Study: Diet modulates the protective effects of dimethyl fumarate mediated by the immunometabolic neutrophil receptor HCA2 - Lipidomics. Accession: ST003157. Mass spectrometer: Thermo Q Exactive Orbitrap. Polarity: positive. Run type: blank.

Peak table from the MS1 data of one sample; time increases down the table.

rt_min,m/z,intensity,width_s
28.64,481.890,2.9e4,113
28.64,563.821,2.4e4,59
28.64,481.854,2.1e4,12
28.66,921.754,4.2e4,883
28.66,791.831,3.2e4,451
28.66,721.579,2.0e4,18
28.66,1172.731,2.0e4,15
28.66,919.817,1.8e4,12
28.69,1034.820,1.7e4,14
28.69,551.548,1.7e4,14
28.69,713.849,1.6e4,12
28.69,479.484,1.5e4,22
28.71,632.586,2.1e4,18
28.71,984.782,1.9e4,14
28.71,1034.769,1.6e4,10
28.73,682.808,2.7e4,48
28.73,1047.798,2.5e4,11
28.73,1184.762,2.2e4,11
28.73,694.884,1.8e4,10
28.75,975.823,2.6e4,12
28.75,1122.002,2.6e4,409
28.75,761.097,1.9e4,31
28.75,1821.957,1.8e4,10
28.75,1101.034,1.6e4,10
28.78,708.513,1.9e4,16
28.78,1098.807,1.9e4,12
28.78,808.740,1.8e4,8
28.78,772.849,1.7e4,22
28.82,829.858,2.6e4,11
28.82,1195.772,2.3e4,10
28.82,323.988,2.0e4,34
28.82,760.223,1.8e4,31
28.82,722.865,1.8e4,11
28.84,832.873,2.2e4,33
28.84,743.868,2.1e4,33
28.84,680.869,1.7e4,14
28.84,502.972,1.6e4,15
28.87,595.585,2.1e4,76
28.87,709.876,1.9e4,15
28.89,815.068,3.0e4,790
28.89,1342.785,2.5e4,52
28.89,645.599,1.7e4,15
28.92,1209.787,2.8e4,116
28.92,981.777,2.6e4,66
28.92,676.865,2.3e4,112
28.92,829.084,2.0e4,33
28.92,607.611,1.5e4,11
28.94,556.945,2.7e4,177
28.94,1155.816,2.6e4,31
28.94,576.524,2.0e4,18
28.94,421.329,2.0e4,29
28.94,774.921,1.7e4,11
28.96,566.541,2.4e4,156
28.96,828.895,2.3e4,132
28.96,1118.763,2.2e4,22
28.96,612.881,1.9e4,24
28.96,540.449,1.9e4,14
28.96,931.785,1.6e4,16
28.98,966.831,2.3e4,109
28.98,591.590,1.9e4,40
28.98,913.790,1.9e4,13
28.98,573.852,1.9e4,33
28.98,706.728,1.6e4,7
28.98,894.903,1.5e4,13
29.01,1009.810,2.3e4,23
29.01,551.548,2.1e4,88
29.01,1115.785,2.1e4,16
29.01,1034.771,2.1e4,18
29.01,1083.125,1.9e4,20
29.01,511.473,1.8e4,7
29.01,799.889,1.6e4,19
29.03,1104.746,2.6e4,70
29.03,789.751,2.2e4,82
29.03,1034.819,2.2e4,22
29.03,525.471,2.0e4,86
29.03,915.830,1.9e4,10
29.03,723.842,1.8e4,18
29.03,694.623,1.7e4,10
29.05,764.811,2.6e4,64
29.05,579.579,2.3e4,170
29.05,600.469,2.2e4,11
29.05,436.898,2.2e4,275
29.05,805.843,2.2e4,44
29.05,1088.786,2.2e4,36
29.05,704.863,2.1e4,27
29.05,886.771,2.1e4,76
29.08,567.554,2.8e4,664
29.08,1050.774,2.5e4,32
29.08,1193.794,2.1e4,37
29.10,881.836,2.7e4,62
29.10,907.834,2.6e4,81
29.10,579.479,2.2e4,140
29.10,896.883,2.1e4,23
29.10,1084.790,1.9e4,11
29.10,1027.064,1.6e4,7
29.12,886.853,2.9e4,177
29.12,1071.839,2.5e4,27
29.12,1222.281,2.3e4,338
29.12,1111.157,1.9e4,14
29.12,708.512,1.9e4,11
